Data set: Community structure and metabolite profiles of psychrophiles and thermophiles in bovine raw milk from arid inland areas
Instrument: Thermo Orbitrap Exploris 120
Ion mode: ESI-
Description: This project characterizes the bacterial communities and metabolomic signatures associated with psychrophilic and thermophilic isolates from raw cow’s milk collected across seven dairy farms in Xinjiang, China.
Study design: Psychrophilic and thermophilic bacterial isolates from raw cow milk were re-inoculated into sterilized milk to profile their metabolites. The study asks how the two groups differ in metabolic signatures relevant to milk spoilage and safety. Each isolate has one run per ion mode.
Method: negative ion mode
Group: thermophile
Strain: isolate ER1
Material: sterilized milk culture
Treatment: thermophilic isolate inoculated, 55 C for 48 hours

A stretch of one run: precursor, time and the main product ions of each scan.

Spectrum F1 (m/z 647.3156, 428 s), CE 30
78.959 | 87
96.961 | 55
97.083 | 33
116.929 | 65
152.996 | 335
241.218 | 90
255.233 | 1000
346.921 | 226
388.968 | 500
389.968 | 81
391.228 | 99
409.237 | 49
450.902 | 38
461.008 | 135
469.213 | 653
470.212 | 101
479.025 | 39
503.052 | 43
583.299 | 356
584.300 | 96
628.525 | 747
629.526 | 317

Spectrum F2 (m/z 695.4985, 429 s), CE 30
78.960 | 113
116.929 | 76
130.087 | 137
152.996 | 255
201.124 | 53
241.218 | 91
242.221 | 72
255.234 | 67
277.218 | 44
279.233 | 678
280.238 | 77
281.250 | 40
282.281 | 42
351.303 | 63
372.275 | 43
383.231 | 182
391.368 | 45
397.370 | 105
415.227 | 47
434.375 | 452
435.376 | 69
440.411 | 42
452.386 | 1000
453.390 | 146
630.527 | 54
648.540 | 78
649.492 | 667
650.498 | 101

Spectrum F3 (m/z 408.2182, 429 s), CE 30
245.083 | 25
272.093 | 238
273.074 | 239
274.081 | 21
284.142 | 67
296.130 | 25
311.156 | 112
312.136 | 65
324.122 | 22
339.147 | 35
340.130 | 59
391.235 | 1000
392.235 | 94
408.219 | 652

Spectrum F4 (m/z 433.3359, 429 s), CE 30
96.960 | 38
433.336 | 1000

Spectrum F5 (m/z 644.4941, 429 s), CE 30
96.960 | 70
116.928 | 16
117.928 | 6
311.297 | 10
511.168 | 20
512.169 | 68
513.167 | 19
598.559 | 6
626.253 | 8
627.521 | 48
644.493 | 1000

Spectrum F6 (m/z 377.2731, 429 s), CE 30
77.677 | 918
87.649 | 837
114.970 | 803
116.058 | 863
145.474 | 856
160.783 | 802
168.787 | 843
169.181 | 1000

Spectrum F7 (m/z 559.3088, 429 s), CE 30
76.102 | 176
149.156 | 196
227.202 | 385
391.233 | 1000
467.655 | 159

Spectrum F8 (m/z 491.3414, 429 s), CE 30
433.264 | 1000
434.265 | 136

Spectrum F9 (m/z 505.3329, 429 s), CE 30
70.083 | 34
225.100 | 34
326.019 | 43
402.156 | 32
459.329 | 1000
459.422 | 118
460.332 | 129

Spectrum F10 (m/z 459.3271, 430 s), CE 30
51.037 | 39
459.328 | 1000

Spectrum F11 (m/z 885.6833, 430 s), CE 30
116.929 | 167
241.013 | 191
281.249 | 116
283.264 | 237
303.234 | 169
459.225 | 109
459.253 | 100
472.231 | 92
476.223 | 639
486.244 | 91
487.252 | 298
491.244 | 441
503.242 | 120
513.230 | 105
515.210 | 160
531.243 | 157
534.228 | 99
535.236 | 606
547.235 | 182
548.243 | 166
706.504 | 119
707.499 | 184
809.546 | 150
825.533 | 1000
826.541 | 895
827.540 | 206
853.529 | 309
854.537 | 114

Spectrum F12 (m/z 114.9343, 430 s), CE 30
97.931 | 24
114.934 | 1000

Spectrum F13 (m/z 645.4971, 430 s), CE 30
96.960 | 137
116.929 | 6
152.996 | 5
379.075 | 5
391.230 | 8
407.187 | 9
511.172 | 8
512.171 | 11
513.168 | 58
514.169 | 12
627.265 | 6
627.388 | 7
627.522 | 237
627.656 | 6
628.527 | 33
645.499 | 1000

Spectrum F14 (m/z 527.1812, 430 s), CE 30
116.929 | 150
391.170 | 40
391.235 | 1000
392.238 | 132
393.237 | 47
394.237 | 71
433.265 | 27
465.259 | 41
481.285 | 70

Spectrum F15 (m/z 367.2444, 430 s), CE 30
56.959 | 628
130.136 | 627
210.132 | 603
212.034 | 746
231.069 | 1000
297.155 | 682

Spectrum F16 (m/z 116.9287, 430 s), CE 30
99.926 | 19
116.929 | 1000

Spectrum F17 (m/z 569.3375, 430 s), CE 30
391.235 | 1000
392.237 | 119
505.321 | 30
523.332 | 47

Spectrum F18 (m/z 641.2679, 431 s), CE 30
99.926 | 26
116.929 | 1000
117.929 | 45
463.098 | 21
463.274 | 375
464.277 | 35
469.214 | 23
470.214 | 43
471.210 | 50
505.321 | 319
506.324 | 39
507.322 | 27
508.323 | 43

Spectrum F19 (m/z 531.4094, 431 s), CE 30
59.047 | 43
96.960 | 18
244.831 | 33
259.819 | 15
260.823 | 9
513.166 | 9
531.409 | 1000

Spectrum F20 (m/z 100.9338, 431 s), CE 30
62.048 | 13
73.030 | 16
84.970 | 12
100.934 | 1000

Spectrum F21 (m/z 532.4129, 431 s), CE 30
59.047 | 47
96.960 | 68
190.020 | 8
200.855 | 7
245.831 | 22
260.823 | 9
261.821 | 10
432.088 | 8
532.413 | 1000

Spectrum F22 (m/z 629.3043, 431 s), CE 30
255.233 | 21
295.265 | 43
296.268 | 32
461.014 | 20
461.098 | 472
462.099 | 102
575.186 | 37
582.545 | 27
583.299 | 1000
583.549 | 21
584.300 | 201

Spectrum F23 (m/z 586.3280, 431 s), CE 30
61.988 | 1000
80.965 | 148
159.085 | 41
255.234 | 92
328.102 | 30
386.691 | 31
419.056 | 56
453.203 | 42
541.253 | 189

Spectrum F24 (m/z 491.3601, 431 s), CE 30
433.264 | 1000
434.265 | 127
445.354 | 20

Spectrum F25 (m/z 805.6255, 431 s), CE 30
255.233 | 43
281.248 | 54
282.252 | 24
627.522 | 1000
628.525 | 167
759.617 | 47

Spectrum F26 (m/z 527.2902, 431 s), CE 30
116.929 | 168
369.182 | 20
391.169 | 42
391.235 | 1000
392.236 | 169
393.237 | 85
394.237 | 66
395.232 | 26
433.268 | 20
463.274 | 29
465.256 | 41
481.285 | 58

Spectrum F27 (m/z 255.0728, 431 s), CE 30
51.417 | 870
55.784 | 821
91.190 | 1000
94.075 | 917
145.627 | 853

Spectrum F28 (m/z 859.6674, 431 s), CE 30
101.025 | 34
114.934 | 27
116.929 | 218
152.996 | 40
164.825 | 23
168.043 | 488
169.047 | 30
178.069 | 24
241.013 | 36
255.233 | 162
279.234 | 86
280.237 | 33
281.249 | 51
283.265 | 163
284.268 | 26
307.264 | 283
308.267 | 129
309.280 | 63
311.298 | 27
441.065 | 24
615.795 | 24
646.422 | 24
797.655 | 52
798.471 | 39
798.659 | 774
799.476 | 41
799.666 | 1000
800.665 | 107

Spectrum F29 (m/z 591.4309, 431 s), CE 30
211.207 | 35
257.212 | 1000
258.216 | 59
333.211 | 169

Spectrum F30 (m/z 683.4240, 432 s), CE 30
255.233 | 48
267.234 | 56
284.260 | 23
337.348 | 62
338.351 | 22
382.369 | 48
383.354 | 149
384.356 | 45
426.396 | 103
427.400 | 37
438.395 | 74
439.400 | 24
505.321 | 1000
506.323 | 135

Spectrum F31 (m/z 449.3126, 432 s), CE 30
57.035 | 34
59.014 | 42
84.046 | 142
96.960 | 102
100.040 | 42
122.926 | 30
223.029 | 111
224.028 | 42
225.005 | 170
226.009 | 94
227.006 | 189
267.269 | 65
269.035 | 151
270.036 | 93
271.032 | 473
292.895 | 36
322.311 | 56
331.273 | 46
338.178 | 39
338.313 | 39
353.342 | 225
370.334 | 84
391.217 | 1000
392.218 | 113
393.197 | 110
405.234 | 84
414.192 | 59

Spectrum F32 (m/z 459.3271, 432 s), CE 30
51.037 | 38
80.965 | 6
299.706 | 6
329.000 | 41
347.013 | 19
431.060 | 6
443.088 | 13
459.328 | 1000

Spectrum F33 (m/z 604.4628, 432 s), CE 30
116.929 | 10
202.893 | 7
257.211 | 7
271.228 | 26
333.212 | 6
604.462 | 1000

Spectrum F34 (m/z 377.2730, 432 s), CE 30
57.030 | 297
283.265 | 338
295.099 | 977
310.122 | 1000

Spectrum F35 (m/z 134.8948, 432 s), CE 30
134.866 | 46
134.895 | 1000
134.916 | 6
134.922 | 6
134.940 | 6

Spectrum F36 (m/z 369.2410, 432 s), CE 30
70.959 | 288
71.012 | 250
168.990 | 1000
323.155 | 388
323.333 | 875
334.099 | 262

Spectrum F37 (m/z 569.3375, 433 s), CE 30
391.169 | 25
391.235 | 628
392.237 | 1000
393.235 | 907
394.239 | 60
506.324 | 29
507.324 | 42
524.337 | 37
525.332 | 55

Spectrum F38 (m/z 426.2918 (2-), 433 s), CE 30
96.960 | 13
426.292 | 1000

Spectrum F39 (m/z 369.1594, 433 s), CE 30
83.050 | 137
118.993 | 141
150.811 | 99
168.989 | 803
209.067 | 162
246.045 | 106
260.712 | 114
278.001 | 109
323.156 | 277
323.333 | 1000
324.337 | 110
351.288 | 126

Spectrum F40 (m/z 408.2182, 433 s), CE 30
231.912 | 8
272.093 | 233
273.074 | 60
284.143 | 23
296.131 | 12
310.145 | 20
311.153 | 129
312.140 | 26
324.124 | 14
330.234 | 8
339.148 | 58
381.207 | 27
391.235 | 182
408.219 | 1000

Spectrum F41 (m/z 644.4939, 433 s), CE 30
96.960 | 71
116.929 | 40
117.929 | 15
174.855 | 7
311.295 | 18
317.215 | 26
464.274 | 8
466.272 | 9
511.168 | 51
512.169 | 170
513.167 | 52
584.436 | 23
598.553 | 13
626.250 | 12
627.520 | 106
644.492 | 1000

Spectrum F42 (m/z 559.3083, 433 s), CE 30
61.988 | 27
80.965 | 39
96.960 | 64
100.933 | 23
116.928 | 59
227.202 | 1000
227.231 | 35
391.235 | 569
392.234 | 66
523.328 | 58
559.302 | 41

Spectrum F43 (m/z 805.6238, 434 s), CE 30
255.233 | 28
281.249 | 42
627.522 | 1000
628.524 | 193
741.609 | 23
759.625 | 40

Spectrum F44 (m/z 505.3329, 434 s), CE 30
459.328 | 1000
459.419 | 45
460.331 | 125

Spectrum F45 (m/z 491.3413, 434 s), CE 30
433.264 | 1000
434.265 | 132

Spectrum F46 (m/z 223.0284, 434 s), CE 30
74.991 | 6
223.029 | 1000

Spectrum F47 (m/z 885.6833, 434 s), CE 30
96.960 | 83
116.929 | 192
241.013 | 131
281.250 | 117
283.264 | 168
303.234 | 197
459.218 | 131
476.222 | 543
477.228 | 95
486.242 | 82
487.252 | 278
491.245 | 408
503.244 | 75
513.231 | 106
515.207 | 214
531.244 | 156
534.228 | 82
535.236 | 646
547.236 | 142
548.239 | 141
706.499 | 101
707.503 | 195
809.536 | 159
825.533 | 1000
826.539 | 846
827.542 | 183
842.541 | 109
853.529 | 290

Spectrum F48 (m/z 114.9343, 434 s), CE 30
97.931 | 25
114.934 | 1000

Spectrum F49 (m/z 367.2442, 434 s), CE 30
59.050 | 1000
259.774 | 848
275.185 | 898
298.121 | 923

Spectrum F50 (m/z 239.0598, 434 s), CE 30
91.022 | 79
223.029 | 1000
224.029 | 405
225.026 | 59

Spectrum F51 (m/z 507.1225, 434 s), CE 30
162.949 | 78
237.194 | 109
460.333 | 886
461.097 | 1000
461.340 | 147
462.099 | 120
